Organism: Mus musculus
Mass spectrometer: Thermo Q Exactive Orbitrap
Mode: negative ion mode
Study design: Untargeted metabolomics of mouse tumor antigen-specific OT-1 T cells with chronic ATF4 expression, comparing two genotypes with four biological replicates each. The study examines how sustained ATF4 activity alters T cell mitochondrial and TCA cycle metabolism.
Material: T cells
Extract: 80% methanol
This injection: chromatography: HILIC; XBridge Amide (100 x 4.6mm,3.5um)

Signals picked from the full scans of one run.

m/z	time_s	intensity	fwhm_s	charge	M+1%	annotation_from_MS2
90.028	607	2.7e6	15	-	-
60.017	607	2.1e6	7	-	-
87.009	608	1.4e6	20	-	-
133.009	610	6.9e5	17	-	-
130.082	613	5.8e5	43	-	-
133.014	615	1.1e8	26	1	5	C4H5O5-
115.004	615	3.4e6	25	1	3
89.022	617	6.9e5	45	-	-
92.035	617	6.3e5	13	-	-
307.080	617	6.0e5	17	-	-
122.025	620	2.5e6	27	-	-	C6H4NO2-
89.025	622	8.9e7	18	-	-
74.025	622	3.3e6	25	1	2
75.009	622	1.2e6	8	-	-
306.076	625	5.7e6	18	-	-
146.046	627	2.3e7	18	1	5	C5H8NO4-
130.082	628	6.1e5	43	-	-
92.035	632	6.1e5	17	-	-
89.025	633	8.5e7	12	1	0
130.087	637	8.2e7	183	-	-
104.035	637	1.3e6	8	-	-
87.009	640	1.3e6	37	-	-
75.009	642	1.3e6	20	-	-
92.035	642	6.3e5	20	-	-
132.030	645	5.7e6	18	1	4	C4H7NO4 [M-H]-
104.035	645	1.8e6	13	1	4
74.025	645	1.1e6	71	1	4
131.046	650	9.3e6	18	1	3
89.025	652	8.8e7	20	1	0
302.533	653	6.7e5	15	2	23
606.075	655	1.7e6	15	1	19
75.009	657	1.2e6	8	-	-
119.035	660	1.2e7	91	-	-
87.009	660	1.3e6	17	-	-
122.025	662	2.5e6	40	-	-	C6H4NO2-
92.035	662	6.6e5	13	-	-
75.009	663	1.3e6	10	-	-
75.009	673	1.2e6	43	-	-
89.028	673	8.2e5	36	1	4
89.025	675	9.3e7	38	1	0
239.077	677	1.4e6	20	1	9
96.960	678	1.8e6	15	-	-
179.056	678	6.1e5	23	1	7
156.991	682	7.1e7	22	1	4
132.946	682	1.2e6	22	-	-
142.975	682	7.5e5	22	-	-
228.064	682	6.5e5	23	1	10
187.001	683	2.7e6	20	1	5
254.968	683	2.4e6	18	1	7
148.061	683	9.1e5	726	1	8	C5H10NO4-
352.945	683	8.9e5	17	1	11
130.082	687	6.2e5	58	-	-
88.041	688	1.2e6	105	-	-	C3H6NO2-
662.104	688	8.6e5	17	1	30
60.017	690	2.6e6	90	-	-
122.025	690	2.2e6	39	-	-	C6H4NO2-
179.038	690	1.6e6	21	-	-
336.971	690	1.0e6	8	1	9
238.994	692	4.4e6	23	1	5
141.010	695	1.5e6	18	-	-
320.997	696	3.8e6	34	1	9
121.029	696	3.6e6	8	-	-
60.017	696	2.4e6	13	-	-
116.972	700	2.7e6	62	1	2
140.971	700	8.8e5	10	-	-
60.017	701	2.7e6	21	-	-
403.000	701	2.4e6	41	1	15
141.011	705	2.6e6	16	-	-
118.969	706	1.1e6	69	-	-
89.025	708	6.1e7	23	-	-
171.028	708	1.1e7	79	1	5
198.075	710	1.9e6	79	-	-
485.003	710	1.7e6	38	-	-
567.007	710	1.1e6	39	-	-
140.971	710	9.4e5	8	-	-
649.011	710	8.2e5	39	-	-
198.976	710	7.1e5	75	-	-
131.091	713	3.3e6	8	-	-
141.035	713	7.1e5	28	-	-
140.972	716	1.4e6	51	-	-
280.978	721	7.4e5	74	-	-
141.061	723	1.3e6	10	-	-
141.026	723	7.1e5	77	-	-
127.001	724	5.7e6	79	-	-
141.011	724	3.0e6	28	-	-
253.030	724	2.2e6	74	1	10
60.017	726	2.7e6	16	-	-
124.002	726	1.5e6	75	-	-
89.025	728	4.6e7	16	-	-
141.023	728	2.9e6	80	-	-
209.004	728	1.2e6	74	-	-
141.036	728	7.4e5	26	-	-
223.030	728	6.7e5	75	-	-
362.982	728	6.0e5	70	-	-
335.034	729	1.1e6	72	-	-
141.011	737	3.3e6	21	-	-
141.021	737	2.3e6	70	-	-
127.997	737	1.6e6	75	-	-
89.025	741	3.6e7	8	-	-
574.994	741	1.6e6	56	-	-
656.999	741	1.6e6	56	1	18
141.028	741	6.4e5	15	-	-
60.017	742	2.4e6	11	-	-
141.192	742	6.6e5	66	-	-
821.007	744	1.2e6	54	1	22
492.990	744	1.0e6	57	-	-
615.997	746	6.1e5	47	2	42
141.062	747	1.2e6	46	-	-
410.987	747	9.6e5	70	1	18
141.017	749	4.3e8	80	-	-
223.020	749	1.1e8	72	1	6
305.023	749	7.7e7	67	1	8
387.026	749	4.6e7	62	1	10
469.029	749	2.8e7	54	-	-
551.031	749	1.8e7	52	-	-
715.042	749	7.1e6	47	-	-
263.012	749	3.9e6	77	1	7
212.090	749	3.2e6	79	1	10
345.016	749	2.8e6	70	1	11
427.019	749	1.8e6	67	-	-
739.003	749	1.3e6	54	-	-
291.007	749	1.1e6	69	1	13
509.021	749	9.5e5	62	-	-
294.093	749	8.7e5	70	1	13
645.018	749	8.6e5	38	2	40
553.011	749	8.0e5	49	-	-
417.037	749	7.8e5	67	-	-
553.036	749	7.1e5	49	-	-
143.021	750	2.8e6	80	1	7
727.022	750	8.1e5	47	-	-
140.998	750	7.1e5	59	-	-
223.008	750	6.8e5	47	-	-
604.015	750	6.3e5	43	2	37
141.011	754	3.1e6	31	-	-
142.020	757	1.8e7	80	-	-
716.045	757	1.4e6	38	-	-
307.027	757	1.2e6	65	1	12
389.031	757	9.5e5	57	1	12
373.011	757	7.2e5	65	-	-
223.011	757	6.2e5	28	-	-
756.045	757	5.8e5	38	1	35
797.046	759	3.3e6	46	1	22
686.022	759	9.6e5	38	-	-
879.051	759	9.3e5	47	1	32
768.026	759	6.4e5	36	2	53
809.027	759	5.9e5	33	2	50
633.038	760	1.0e7	49	1	18
470.032	760	3.5e6	49	1	23
552.035	760	2.6e6	51	-	-
60.017	764	2.3e6	13	-	-
141.062	764	1.2e6	15	-	-
141.024	765	1.3e6	77	-	-
140.973	765	1.2e6	16	-	-
140.999	765	6.1e5	28	-	-
141.012	767	2.7e6	28	-	-
181.009	769	2.4e6	87	1	5
60.017	770	2.8e6	11	-	-
89.025	772	4.7e7	13	-	-
179.038	772	1.5e6	10	-	-
527.970	773	7.0e5	26	1	14
505.988	775	1.0e6	20	1	12
99.006	775	1.0e6	91	-	-
119.035	778	1.2e7	100	-	-
90.028	780	1.6e6	8	-	-
142.020	785	3.6e6	13	-	-
60.017	787	2.6e6	20	-	-
89.025	790	5.6e7	20	-	-
129.056	790	5.8e6	30	-	-
482.961	790	1.5e6	22	1	11
504.943	790	6.1e5	28	-	-
131.091	793	3.9e6	13	-	-
61.018	793	1.1e6	7	-	-
96.970	795	1.3e6	23	-	-
88.041	795	1.1e6	30	-	-
60.017	798	2.3e6	10	-	-
89.025	803	5.8e7	17	1	3
156.991	803	4.4e6	711	-	-
89.025	807	5.4e7	7	1	3
96.970	807	1.5e6	22	-	-
89.025	815	6.0e7	15	-	-
611.147	817	1.2e6	13	1	25
305.069	817	8.8e5	13	2	27
116.072	824	2.0e7	7	1	0
96.970	824	1.8e6	13	-	-
119.035	825	1.2e7	30	1	4
481.977	825	6.7e5	15	1	13
89.025	829	5.9e7	7	-	-
130.087	830	7.1e7	59	-	-
116.072	830	2.2e7	10	-	-
96.970	830	1.8e6	25	-	-
87.009	830	7.1e5	90	-	-
61.018	832	9.3e5	7	-	-
75.009	832	8.5e5	22	-	-
89.025	834	6.1e7	18	-	-
60.017	840	2.4e6	5	1	2
61.018	840	9.9e5	15	-	-
116.072	844	2.1e7	13	-	-
521.983	845	6.6e5	20	1	13
119.035	847	1.2e7	20	-	-
145.098	856	1.8e6	682	-	-	C6H13N2O2-
116.072	857	2.2e7	25	1	0
60.017	857	2.4e6	27	-	-
96.970	857	1.8e6	7	-	-
119.035	862	1.2e7	20	1	4
61.018	864	9.6e5	13	-	-
89.025	866	6.4e7	37	-	-
96.970	867	1.7e6	10	-	-
60.017	869	2.3e6	8	-	-
75.009	874	9.0e5	34	-	-
151.061	874	8.2e5	745	-	-
87.009	874	8.0e5	15	-	-
115.040	874	6.3e5	121	-	-
60.017	881	2.4e6	13	-	-
89.025	883	6.5e7	15	-	-
119.035	883	1.2e7	59	-	-
89.025	888	6.7e7	17	1	0
90.028	888	2.3e6	10	-	-
88.041	888	1.2e6	49	1	4	C3H6NO2-
75.009	888	9.0e5	7	-	-
60.017	894	2.0e6	8	-	-
60.017	901	2.3e6	13	-	-
96.970	903	1.7e6	12	-	-
61.018	908	9.2e5	10	-	-
60.017	909	2.3e6	10	-	-
116.035	911	6.3e5	402	1	6
96.970	916	1.6e6	9	-	-
116.072	923	2.2e7	61	1	0
148.044	923	1.3e6	276	-	-
130.087	925	7.3e7	358	1	7
89.025	925	6.7e7	12	-	-
60.017	925	2.4e6	42	-	-
61.018	930	9.6e5	8	-	-
75.009	933	9.7e5	15	-	-
87.009	933	8.5e5	64	-	-
89.025	940	6.5e7	8	1	0
96.970	945	1.6e6	12	-	-
119.035	947	1.2e7	32	1	4
88.041	947	1.1e6	27	-	-
122.025	948	1.9e6	54	-	-	C6H4NO2-
89.025	950	6.9e7	29	1	0
117.075	950	1.1e6	443	-	-
75.009	950	8.9e5	22	-	-
87.009	955	8.7e5	34	-	-
89.025	960	7.2e7	20	-	-
116.072	960	2.1e7	23	-	-
60.017	962	2.2e6	7	-	-
96.970	962	1.6e6	18	-	-
60.017	967	2.1e6	8	1	1
60.017	972	2.4e6	20	1	1
116.072	973	2.1e7	13	-	-
149.028	973	8.6e5	237	-	-
61.018	977	1.0e6	20	-	-
87.009	980	8.8e5	25	-	-
89.025	983	7.2e7	13	-	-
61.018	983	8.4e5	12	-	-
92.035	985	6.3e5	30	-	-
60.017	989	2.2e6	5	-	-
90.028	989	2.2e6	8	-	-
96.970	990	1.7e6	25	-	-
61.018	992	8.2e5	15	-	-
96.970	1000	1.6e6	8	-	-
117.019	1000	6.6e5	448	-	-	C4H5O4-
92.035	1005	6.0e5	12	-	-
116.072	1007	2.2e7	54	-	-
88.041	1007	1.1e6	15	-	-
89.025	1009	7.4e7	7	-	-
103.040	1009	1.1e6	141	-	-	C4H7O3-
75.009	1009	1.0e6	65	-	-
87.009	1009	9.5e5	18	-	-
61.018	1012	9.2e5	8	-	-
74.025	1012	6.5e5	121	-	-
60.017	1020	2.3e6	7	1	1
173.104	1022	9.8e5	34	-	-	C6H14N4O2 [M-H]-
60.017	1024	2.4e6	22	-	-
75.009	1029	1.1e6	18	-	-
122.025	1031	2.2e6	69	-	-	C6H4NO2-
92.035	1036	6.8e5	34	-	-
89.025	1037	7.7e7	24	1	0
61.018	1037	1.0e6	22	-	-
87.009	1037	1.0e6	35	-	-
75.009	1041	9.9e5	39	-	-
60.017	1044	2.1e6	5	-	-
89.025	1046	7.8e7	13	-	-
60.017	1049	2.2e6	19	-	-
89.025	1054	6.7e7	7	-	-
96.970	1057	1.6e6	19	-	-
87.009	1057	8.8e5	8	-	-
116.072	1059	2.1e7	74	-	-
88.041	1064	1.0e6	17	-	-
89.022	1068	6.9e5	22	-	-
141.017	1069	5.6e6	86	-	-
149.028	1069	8.3e5	249	-	-
89.025	1071	7.4e7	15	-	-
61.018	1073	9.4e5	24	-	-
90.028	1078	2.6e6	12	-	-
60.017	1079	2.2e6	32	-	-
89.025	1089	6.9e7	7	-	-
96.970	1089	1.5e6	12	-	-
88.041	1091	9.6e5	22	-	-
89.025	1095	7.4e7	15	-	-
60.017	1095	2.2e6	5	-	-
92.035	1096	6.3e5	7	-	-
60.017	1098	2.2e6	10	-	-
122.025	1098	2.1e6	47	-	-	C6H4NO2-
61.018	1098	8.8e5	10	-	-
88.041	1100	9.6e5	71	-	-
87.009	1101	9.9e5	30	-	-
92.035	1101	6.9e5	30	-	-
60.017	1106	2.0e6	7	-	-
60.017	1110	2.3e6	10	-	-
89.025	1111	7.3e7	7	-	-
61.018	1113	7.8e5	14	-	-
89.025	1115	8.2e7	12	-	-
122.025	1115	2.2e6	27	-	-	C6H4NO2-
90.028	1120	2.7e6	8	-	-
60.017	1120	2.2e6	22	-	-
96.970	1122	1.6e6	10	-	-
116.072	1130	2.0e7	12	-	-
148.044	1130	1.0e6	109	-	-
61.018	1130	9.1e5	19	-	-
119.035	1132	1.3e7	177	-	-
89.022	1134	6.8e5	47	-	-
75.009	1137	9.2e5	17	-	-
60.017	1139	2.1e6	8	-	-
87.009	1139	1.1e6	39	-	-
90.028	1142	2.8e6	56	-	-
60.017	1142	2.2e6	19	-	-
115.040	1142	1.1e6	265	-	-	C5H7O3-
92.035	1142	7.0e5	19	-	-
89.025	1144	7.8e7	8	1	0
116.072	1145	1.9e7	71	-	-
122.025	1145	2.2e6	36	-	-	C6H4NO2-
103.040	1145	1.3e6	108	1	6	C4H7O3-
75.009	1145	8.9e5	30	1	2
92.035	1152	7.0e5	39	-	-
96.970	1154	1.6e6	7	-	-
141.017	1159	4.7e6	53	-	-
87.009	1161	1.1e6	36	-	-
89.025	1162	7.7e7	20	-	-
103.040	1162	1.3e6	22	-	-	C4H7O3-
61.018	1162	9.0e5	22	-	-
60.017	1166	2.1e6	19	-	-
120.038	1166	5.9e5	49	-	-
89.022	1167	6.3e5	27	-	-
61.018	1172	8.5e5	8	-	-
88.041	1174	7.9e5	37	-	-
89.025	1176	7.2e7	19	-	-
60.017	1176	2.2e6	26	-	-
96.970	1176	1.7e6	22	-	-
61.018	1176	9.6e5	12	-	-
115.040	1181	1.2e6	31	-	-	C5H7O3-
89.025	1183	7.9e7	26	-	-
119.035	1183	1.4e7	71	1	4
103.040	1183	1.3e6	26	-	-	C4H7O3-
130.059	1183	9.4e5	191	-	-
75.009	1183	8.6e5	36	-	-
136.040	1183	6.0e5	632	-	-	C7H6NO2-
89.025	1186	6.8e7	8	-	-
131.091	1186	2.6e6	8	-	-
87.009	1191	1.0e6	112	-	-
122.025	1193	2.1e6	41	-	-	C6H4NO2-
129.056	1195	1.6e7	452	1	6
131.071	1195	1.4e7	415	1	6
115.040	1195	1.2e6	22	-	-
92.035	1195	7.1e5	48	-	-
96.970	1201	1.6e6	7	-	-
89.025	1206	7.2e7	15	1	0
141.017	1206	3.8e6	12	-	-
121.029	1206	2.9e6	14	-	-
60.017	1206	2.0e6	60	-	-
103.040	1206	1.2e6	22	-	-	C4H7O3-
61.018	1206	9.2e5	32	-	-
90.028	1208	2.5e6	43	-	-
191.020	1212	7.7e6	7	1	5	Citric acid, C6H8O7 [M-H]-
130.087	1215	3.5e7	45	-	-	C6H12NO2-
116.072	1215	1.3e7	26	1	0
141.017	1215	4.6e6	27	-	-
121.029	1215	2.8e6	104	-	-
122.025	1215	1.9e6	24	-	-	C6H4NO2-
115.040	1215	1.1e6	10	1	6	C5H7O3-
75.009	1215	8.3e5	17	1	3
117.056	1215	8.0e5	314	-	-
96.970	1220	3.1e6	24	-	-
115.040	1220	1.0e6	10	-	-	C5H7O3-
131.091	1222	1.3e6	10	-	-
155.002	1232	1.6e6	467	-	-
115.040	1232	9.8e5	7	-	-
120.038	1232	6.3e5	7	-	-
75.009	1232	5.9e5	15	-	-
89.025	1235	5.4e7	19	1	0
116.072	1241	8.3e6	49	-	-
96.970	1241	1.5e6	29	-	-
141.017	1242	2.7e6	9	-	-
131.071	1249	1.3e7	146	-	-
141.017	1249	3.1e6	10	-	-
115.040	1249	9.9e5	17	-	-	C5H7O3-
130.059	1249	9.2e5	12	-	-
89.025	1254	4.5e7	9	-	-
61.018	1254	6.5e5	9	-	-
89.025	1260	5.2e7	19	-	-
